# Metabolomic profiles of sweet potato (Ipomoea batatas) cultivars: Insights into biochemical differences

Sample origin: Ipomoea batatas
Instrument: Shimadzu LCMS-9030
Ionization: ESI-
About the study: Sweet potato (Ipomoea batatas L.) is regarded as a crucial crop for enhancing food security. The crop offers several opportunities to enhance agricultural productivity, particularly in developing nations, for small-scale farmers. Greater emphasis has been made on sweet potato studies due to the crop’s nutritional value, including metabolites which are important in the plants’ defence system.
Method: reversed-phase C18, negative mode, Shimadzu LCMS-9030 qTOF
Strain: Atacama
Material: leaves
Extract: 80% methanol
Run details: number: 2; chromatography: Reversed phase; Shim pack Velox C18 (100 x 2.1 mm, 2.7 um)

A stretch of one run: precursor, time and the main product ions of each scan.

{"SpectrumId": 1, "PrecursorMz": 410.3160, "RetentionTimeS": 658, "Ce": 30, "mz_values": [410.3165], "intensity_values": [100]}

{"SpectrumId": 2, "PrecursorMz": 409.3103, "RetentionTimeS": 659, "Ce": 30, "mz_values": [409.3127, 335.2415, 148.7952], "intensity_values": [100, 9, 3]}

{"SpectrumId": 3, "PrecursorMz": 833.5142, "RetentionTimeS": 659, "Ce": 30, "mz_values": [833.5115], "intensity_values": [100]}

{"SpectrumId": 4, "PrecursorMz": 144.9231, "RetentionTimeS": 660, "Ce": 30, "mz_values": [100.9333], "intensity_values": [100]}

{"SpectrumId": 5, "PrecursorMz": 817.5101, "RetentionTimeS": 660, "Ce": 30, "mz_values": [817.5098, 225.0046], "intensity_values": [100, 3]}

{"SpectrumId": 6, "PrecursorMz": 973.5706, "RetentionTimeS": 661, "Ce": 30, "mz_values": [973.5677], "intensity_values": [100]}

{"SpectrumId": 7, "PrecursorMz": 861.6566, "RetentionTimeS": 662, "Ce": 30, "mz_values": [815.6478, 411.3686], "intensity_values": [100, 13]}

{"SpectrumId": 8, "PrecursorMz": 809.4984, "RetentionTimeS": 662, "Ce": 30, "mz_values": [106.1551], "intensity_values": [100]}

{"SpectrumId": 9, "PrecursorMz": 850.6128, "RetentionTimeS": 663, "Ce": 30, "mz_values": [814.6428], "intensity_values": [100]}

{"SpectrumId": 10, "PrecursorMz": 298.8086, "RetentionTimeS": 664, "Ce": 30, "mz_values": [186.2587, 126.9049], "intensity_values": [8, 100]}

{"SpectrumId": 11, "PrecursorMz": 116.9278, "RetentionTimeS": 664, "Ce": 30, "mz_values": [100.9241], "intensity_values": [100]}

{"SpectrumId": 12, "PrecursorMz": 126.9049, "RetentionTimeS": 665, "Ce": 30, "mz_values": [126.9044], "intensity_values": [100]}

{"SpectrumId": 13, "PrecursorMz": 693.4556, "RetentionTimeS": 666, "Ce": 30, "mz_values": [279.2313, 277.2151], "intensity_values": [89, 100]}

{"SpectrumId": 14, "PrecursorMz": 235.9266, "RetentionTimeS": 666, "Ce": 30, "mz_values": [101.9415], "intensity_values": [100]}

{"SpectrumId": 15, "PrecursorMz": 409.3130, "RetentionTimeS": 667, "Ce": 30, "mz_values": [409.3113, 198.1626], "intensity_values": [100, 4]}

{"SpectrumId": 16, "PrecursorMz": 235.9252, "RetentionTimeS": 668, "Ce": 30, "mz_values": [101.9398], "intensity_values": [100]}

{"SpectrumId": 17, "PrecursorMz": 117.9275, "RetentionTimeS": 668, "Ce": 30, "mz_values": [100.9257], "intensity_values": [100]}

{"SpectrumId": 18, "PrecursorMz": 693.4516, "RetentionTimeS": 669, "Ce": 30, "mz_values": [279.2355], "intensity_values": [100]}

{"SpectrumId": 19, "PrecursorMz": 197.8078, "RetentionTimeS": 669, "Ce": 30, "mz_values": [162.8396], "intensity_values": [100]}

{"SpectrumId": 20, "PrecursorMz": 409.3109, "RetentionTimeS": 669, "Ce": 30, "mz_values": [409.3105, 335.2413, 103.6408], "intensity_values": [100, 12, 5]}

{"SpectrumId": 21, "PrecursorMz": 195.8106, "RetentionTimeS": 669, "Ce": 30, "mz_values": [160.8422], "intensity_values": [100]}

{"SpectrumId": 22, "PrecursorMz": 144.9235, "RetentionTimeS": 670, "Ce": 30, "mz_values": [100.9328], "intensity_values": [100]}

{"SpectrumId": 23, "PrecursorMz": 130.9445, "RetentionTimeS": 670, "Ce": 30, "mz_values": [100.9345], "intensity_values": [100]}

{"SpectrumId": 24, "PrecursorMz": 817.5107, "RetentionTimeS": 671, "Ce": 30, "mz_values": [817.5100], "intensity_values": [100]}

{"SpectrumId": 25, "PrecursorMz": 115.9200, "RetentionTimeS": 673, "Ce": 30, "mz_values": [109.3647], "intensity_values": [100]}

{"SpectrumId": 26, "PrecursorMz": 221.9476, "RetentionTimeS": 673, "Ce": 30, "mz_values": [101.9408], "intensity_values": [100]}

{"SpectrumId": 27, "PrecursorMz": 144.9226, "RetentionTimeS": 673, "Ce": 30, "mz_values": [100.9333], "intensity_values": [100]}

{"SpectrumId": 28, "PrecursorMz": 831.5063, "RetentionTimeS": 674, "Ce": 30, "mz_values": [831.5059], "intensity_values": [100]}

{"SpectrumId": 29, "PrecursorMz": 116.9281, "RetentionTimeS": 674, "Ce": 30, "mz_values": [100.9256], "intensity_values": [100]}

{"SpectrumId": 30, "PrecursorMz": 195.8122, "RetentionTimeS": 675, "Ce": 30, "mz_values": [160.8430], "intensity_values": [100]}

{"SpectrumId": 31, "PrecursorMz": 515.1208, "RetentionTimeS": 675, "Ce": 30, "mz_values": [191.0578], "intensity_values": [100]}

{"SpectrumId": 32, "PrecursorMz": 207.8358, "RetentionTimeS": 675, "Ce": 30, "mz_values": [127.8694], "intensity_values": [100]}

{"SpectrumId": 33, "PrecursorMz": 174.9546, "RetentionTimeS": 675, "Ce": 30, "mz_values": [118.9660], "intensity_values": [100]}

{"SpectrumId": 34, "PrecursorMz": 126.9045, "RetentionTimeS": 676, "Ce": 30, "mz_values": [126.9053], "intensity_values": [100]}

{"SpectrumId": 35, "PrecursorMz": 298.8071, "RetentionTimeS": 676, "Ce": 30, "mz_values": [163.4533, 126.9051], "intensity_values": [10, 100]}

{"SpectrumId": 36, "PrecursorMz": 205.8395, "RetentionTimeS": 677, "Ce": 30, "mz_values": [125.8732], "intensity_values": [100]}

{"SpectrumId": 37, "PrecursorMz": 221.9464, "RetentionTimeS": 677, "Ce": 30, "mz_values": [169.4176], "intensity_values": [100]}

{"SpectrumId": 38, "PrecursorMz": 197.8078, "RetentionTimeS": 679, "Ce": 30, "mz_values": [162.8396], "intensity_values": [100]}

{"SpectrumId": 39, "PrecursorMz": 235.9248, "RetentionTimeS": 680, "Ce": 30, "mz_values": [102.9485, 101.9419], "intensity_values": [100, 76]}

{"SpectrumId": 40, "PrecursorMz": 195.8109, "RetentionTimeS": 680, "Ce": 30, "mz_values": [160.8414], "intensity_values": [100]}

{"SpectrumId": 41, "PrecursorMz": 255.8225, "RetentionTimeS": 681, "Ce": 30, "mz_values": [219.8440, 166.8651, 160.8402], "intensity_values": [96, 77, 100]}

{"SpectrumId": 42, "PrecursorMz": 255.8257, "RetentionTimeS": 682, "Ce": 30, "mz_values": [219.8452], "intensity_values": [100]}

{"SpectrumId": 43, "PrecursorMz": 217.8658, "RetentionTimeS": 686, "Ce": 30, "mz_values": [157.7448, 127.8691], "intensity_values": [32, 100]}

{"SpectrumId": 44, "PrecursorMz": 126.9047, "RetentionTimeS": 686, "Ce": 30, "mz_values": [126.9057], "intensity_values": [100]}

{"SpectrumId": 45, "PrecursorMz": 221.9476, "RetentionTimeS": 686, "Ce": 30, "mz_values": [163.8519, 101.9412], "intensity_values": [26, 100]}

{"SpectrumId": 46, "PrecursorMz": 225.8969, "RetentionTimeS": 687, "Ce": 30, "mz_values": [135.9139], "intensity_values": [100]}

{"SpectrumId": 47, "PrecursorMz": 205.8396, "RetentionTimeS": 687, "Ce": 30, "mz_values": [160.8424, 126.8809, 125.8722], "intensity_values": [34, 42, 100]}

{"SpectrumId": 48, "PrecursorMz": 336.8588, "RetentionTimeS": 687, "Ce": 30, "mz_values": [102.9478], "intensity_values": [100]}

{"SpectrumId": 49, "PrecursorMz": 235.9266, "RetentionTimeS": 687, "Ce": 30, "mz_values": [102.9473, 101.9412], "intensity_values": [100, 86]}

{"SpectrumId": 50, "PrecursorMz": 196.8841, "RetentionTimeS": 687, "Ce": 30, "mz_values": [152.8951], "intensity_values": [100]}

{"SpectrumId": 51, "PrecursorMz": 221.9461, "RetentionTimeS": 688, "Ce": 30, "mz_values": [101.9398], "intensity_values": [100]}

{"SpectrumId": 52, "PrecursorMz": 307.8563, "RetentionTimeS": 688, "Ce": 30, "mz_values": [173.8706], "intensity_values": [100]}

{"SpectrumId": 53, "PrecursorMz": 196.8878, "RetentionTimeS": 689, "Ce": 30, "mz_values": [152.8941], "intensity_values": [100]}

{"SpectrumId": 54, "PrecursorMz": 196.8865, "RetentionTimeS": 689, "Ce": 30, "mz_values": [152.8946], "intensity_values": [100]}

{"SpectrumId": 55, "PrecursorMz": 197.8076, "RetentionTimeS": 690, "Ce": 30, "mz_values": [160.8426], "intensity_values": [100]}

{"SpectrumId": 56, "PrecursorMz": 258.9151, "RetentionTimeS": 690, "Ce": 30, "mz_values": [102.9482], "intensity_values": [100]}

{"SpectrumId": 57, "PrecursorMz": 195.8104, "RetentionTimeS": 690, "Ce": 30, "mz_values": [165.3177, 160.8429], "intensity_values": [37, 100]}

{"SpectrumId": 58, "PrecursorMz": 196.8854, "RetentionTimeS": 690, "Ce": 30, "mz_values": [152.8955], "intensity_values": [100]}

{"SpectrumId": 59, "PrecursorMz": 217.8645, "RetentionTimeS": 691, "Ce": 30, "mz_values": [128.8783, 127.8703], "intensity_values": [100, 97]}

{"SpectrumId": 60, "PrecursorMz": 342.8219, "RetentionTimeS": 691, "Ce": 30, "mz_values": [208.8391, 152.8942], "intensity_values": [64, 100]}

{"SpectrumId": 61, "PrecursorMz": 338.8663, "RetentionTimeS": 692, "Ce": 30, "mz_values": [102.9481], "intensity_values": [100]}

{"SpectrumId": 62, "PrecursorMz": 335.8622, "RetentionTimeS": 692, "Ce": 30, "mz_values": [102.9490], "intensity_values": [100]}

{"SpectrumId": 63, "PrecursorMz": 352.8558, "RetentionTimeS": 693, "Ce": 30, "mz_values": [174.8766, 102.9487], "intensity_values": [100, 88]}

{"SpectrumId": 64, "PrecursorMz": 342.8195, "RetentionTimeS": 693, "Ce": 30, "mz_values": [208.8411, 152.8939], "intensity_values": [43, 100]}

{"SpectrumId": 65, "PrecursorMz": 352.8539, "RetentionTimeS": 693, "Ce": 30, "mz_values": [102.9481], "intensity_values": [100]}

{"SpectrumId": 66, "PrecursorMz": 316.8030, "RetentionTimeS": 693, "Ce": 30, "mz_values": [126.8803], "intensity_values": [100]}

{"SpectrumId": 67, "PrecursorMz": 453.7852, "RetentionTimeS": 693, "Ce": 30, "mz_values": [217.8597, 173.8719], "intensity_values": [100, 35]}

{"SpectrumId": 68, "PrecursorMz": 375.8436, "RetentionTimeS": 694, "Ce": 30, "mz_values": [217.8612, 173.8712], "intensity_values": [38, 100]}

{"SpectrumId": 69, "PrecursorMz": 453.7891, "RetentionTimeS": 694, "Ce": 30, "mz_values": [429.1193, 217.8600], "intensity_values": [27, 100]}

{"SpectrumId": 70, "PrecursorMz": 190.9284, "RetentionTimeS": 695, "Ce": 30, "mz_values": [102.9498, 100.9330], "intensity_values": [45, 100]}

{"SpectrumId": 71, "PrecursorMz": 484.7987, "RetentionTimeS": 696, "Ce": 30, "mz_values": [146.9371], "intensity_values": [100]}

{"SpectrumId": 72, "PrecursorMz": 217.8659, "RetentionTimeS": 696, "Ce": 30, "mz_values": [128.8770, 127.8692], "intensity_values": [100, 47]}

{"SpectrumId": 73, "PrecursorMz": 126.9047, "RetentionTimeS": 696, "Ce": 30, "mz_values": [126.9039], "intensity_values": [100]}

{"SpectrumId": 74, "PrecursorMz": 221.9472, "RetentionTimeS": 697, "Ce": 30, "mz_values": [101.9411], "intensity_values": [100]}
